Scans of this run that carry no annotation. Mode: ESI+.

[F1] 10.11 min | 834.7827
VS (>70%): m/z 563.508
S (30-70%): m/z 575.502,535.483,547.473
M (10-30%): m/z 561.516,537.517
W (<10%): m/z 549.485,561.482

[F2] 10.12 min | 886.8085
VS (>70%): m/z 886.799
M (10-30%): m/z 582.836,567.557
W (<10%): m/z 581.840,614.894,565.540,613.894,613.542,597.490,869.775,615.543,868.846,869.741,826.700,329.328,627.531,539.518,285.221,537.481,566.549,313.270,564.532

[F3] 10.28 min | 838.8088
VS (>70%): m/z 838.807,549.488,567.557
S (30-70%): m/z 565.542,593.573,539.527
W (<10%): m/z 550.491,551.502,564.536,538.522,579.527,566.554,821.781

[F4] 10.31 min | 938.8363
VS (>70%): m/z 938.840
M (10-30%): m/z 593.566,853.723
W (<10%): m/z 639.564,903.824,649.523,921.827,856.742,638.577,664.599,665.596,921.789,565.553,339.295,652.550,577.524,591.561,604.536,579.517,311.238,880.752,637.568

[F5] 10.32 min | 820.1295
VS (>70%): m/z 549.485
S (30-70%): m/z 547.475
M (10-30%): m/z 551.512,575.504
W (<10%): m/z 784.811,575.480,803.679,743.629,803.719,803.757,577.508,551.471,548.528,521.467

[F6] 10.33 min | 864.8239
VS (>70%): m/z 864.817
S (30-70%): m/z 593.573,565.542,575.504
M (10-30%): m/z 591.558,567.557
W (<10%): m/z 577.520,576.506,847.797,564.538,592.570,59.063

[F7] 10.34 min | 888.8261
VS (>70%): m/z 888.816
M (10-30%): m/z 567.557
W (<10%): m/z 615.555,599.501,871.789,287.236,269.225,614.522,566.555,203.180,313.272,589.536,629.532,329.324,870.859,879.734,600.513,539.491,870.836,603.531

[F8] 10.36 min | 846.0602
VS (>70%): m/z 575.504
S (30-70%): m/z 661.623,547.482,579.544
M (10-30%): m/z 577.518,573.477,547.453,563.520,746.226
W (<10%): m/z 474.314,759.573,743.632,578.513,575.543,551.487,809.841,337.273,661.592,95.082

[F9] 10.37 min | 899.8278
VS (>70%): m/z 578.523,626.523
S (30-70%): m/z 577.520,882.765,600.507,625.520,552.507
M (10-30%): m/z 551.505,599.504,287.238,313.271
W (<10%): m/z 269.227,203.180,288.241,314.274,628.537,598.492,339.290,601.520,270.231,580.536,896.912

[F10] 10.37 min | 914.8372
VS (>70%): m/z 611.880,610.873,914.828
S (30-70%): m/z 612.885
M (10-30%): m/z 613.892,609.866
W (<10%): m/z 593.569,625.512,897.800,641.566,567.556,615.548,614.891

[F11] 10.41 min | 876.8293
VS (>70%): m/z 577.511,576.506
S (30-70%): m/z 603.527,602.523,605.541,579.525,578.522,604.538,575.503
M (10-30%): m/z 859.767,601.519,552.506
W (<10%): m/z 553.509,841.751,551.501,873.994

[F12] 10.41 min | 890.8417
VS (>70%): m/z 591.555,601.520,593.573
S (30-70%): m/z 567.558,617.571
M (10-30%): m/z 873.806,590.526,603.534,602.521
W (<10%): m/z 604.540,59.063,605.541,592.568,289.251,619.574,589.520,855.795,577.513

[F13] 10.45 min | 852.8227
VS (>70%): m/z 579.533,578.523
S (30-70%): m/z 553.527,552.513,563.504
M (10-30%): m/z 593.574,567.555,577.520,551.499,581.555
W (<10%): m/z 835.780,549.487,564.510

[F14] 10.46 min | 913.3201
VS (>70%): m/z 592.539,913.322,896.779
S (30-70%): m/z 591.535,626.527,640.545,878.823,566.524
M (10-30%): m/z 625.521,565.523,640.593,609.868,610.875,614.527,612.510,608.860,639.590,613.520,552.506,287.238,639.541,551.503

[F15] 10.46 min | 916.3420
VS (>70%): m/z 916.341
S (30-70%): m/z 627.534,567.556,643.588,899.827,611.878,612.886
M (10-30%): m/z 613.891
W (<10%): m/z 315.269,593.571,617.571,628.538,297.258,610.869,881.823,566.556,642.587,313.274,329.327,217.195,59.063,371.300

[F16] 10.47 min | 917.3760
VS (>70%): m/z 612.886
S (30-70%): m/z 613.893
M (10-30%): m/z 628.539,567.556,900.830,644.591,643.588,568.558
W (<10%): m/z 611.879,614.898,627.537,315.269

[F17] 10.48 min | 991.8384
VS (>70%): m/z 931.718,991.842
M (10-30%): m/z 906.758,932.731
W (<10%): m/z 551.505,933.765,577.528

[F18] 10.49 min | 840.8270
VS (>70%): m/z 567.556,840.821
S (30-70%): m/z 551.503
W (<10%): m/z 552.505,566.552

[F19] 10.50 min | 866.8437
VS (>70%): m/z 567.556,593.572,577.518,866.838
M (10-30%): m/z 578.524,566.555
W (<10%): m/z 592.571,849.814

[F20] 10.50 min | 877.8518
VS (>70%): m/z 578.522,577.518,604.538
S (30-70%): m/z 603.534
M (10-30%): m/z 860.780
W (<10%): m/z 265.253,874.999

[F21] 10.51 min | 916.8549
VS (>70%): m/z 916.852
M (10-30%): m/z 595.582,627.535
W (<10%): m/z 567.560,615.558,643.587,899.821,612.890,315.261,269.227,856.753,899.847,617.542,899.800,329.322,203.181,287.236,613.894,593.573,616.528,341.300,628.534

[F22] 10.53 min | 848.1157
VS (>70%): m/z 577.516,549.493
S (30-70%): m/z 575.510
M (10-30%): m/z 575.491,603.529,551.498,566.549
W (<10%): m/z 592.557,663.604,576.494,313.271

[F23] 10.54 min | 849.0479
VS (>70%): m/z 577.518
S (30-70%): m/z 549.491,575.508,551.503
M (10-30%): m/z 550.500,578.518,592.584
W (<10%): m/z 593.562,578.545,567.553,576.503,566.563,603.537,799.793,552.508,846.071,831.744,567.575

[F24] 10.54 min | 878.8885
VS (>70%): m/z 578.522,579.524,605.541
S (30-70%): m/z 604.538,577.519,603.536
M (10-30%): m/z 861.782
W (<10%): m/z 876.001,265.253,266.257

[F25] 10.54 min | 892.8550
VS (>70%): m/z 593.572,892.853
S (30-70%): m/z 603.535
W (<10%): m/z 592.570,604.541,875.831

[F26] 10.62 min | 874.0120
VS (>70%): m/z 575.506
S (30-70%): m/z 603.536,616.561,601.526,615.562,552.507,856.779,576.541
M (10-30%): m/z 551.505,577.520,600.506,591.531,552.568,573.522,574.531,689.648,856.853,287.236,553.579,329.328
W (<10%): m/z 617.545,599.510

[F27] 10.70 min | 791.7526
VS (>70%): m/z 535.505
S (30-70%): m/z 537.523,791.752,606.554
M (10-30%): m/z 549.488,563.544,509.490
W (<10%): m/z 774.810,523.478

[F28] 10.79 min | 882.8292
VS (>70%): m/z 882.824
M (10-30%): m/z 581.538,580.530,579.529,608.560
W (<10%): m/z 582.543,609.563,607.558,583.548,578.521,606.550,577.516,605.549,599.511,593.573,553.512,600.500,625.527,601.515,537.528,880.021,627.532

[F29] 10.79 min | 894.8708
VS (>70%): m/z 894.869
S (30-70%): m/z 595.589,593.573
M (10-30%): m/z 605.552
W (<10%): m/z 621.602,577.517,606.553,594.572,567.552,592.564,578.527

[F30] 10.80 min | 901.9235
VS (>70%): m/z 603.534
M (10-30%): m/z 552.576,580.540,628.549,885.371,627.538,884.867,613.557
W (<10%): m/z 552.510,884.784,553.568,599.504,579.529,898.952,616.572,619.576,577.531,885.840,644.582,628.608

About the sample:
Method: QTOF positive mode
Run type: pooled QC
Study: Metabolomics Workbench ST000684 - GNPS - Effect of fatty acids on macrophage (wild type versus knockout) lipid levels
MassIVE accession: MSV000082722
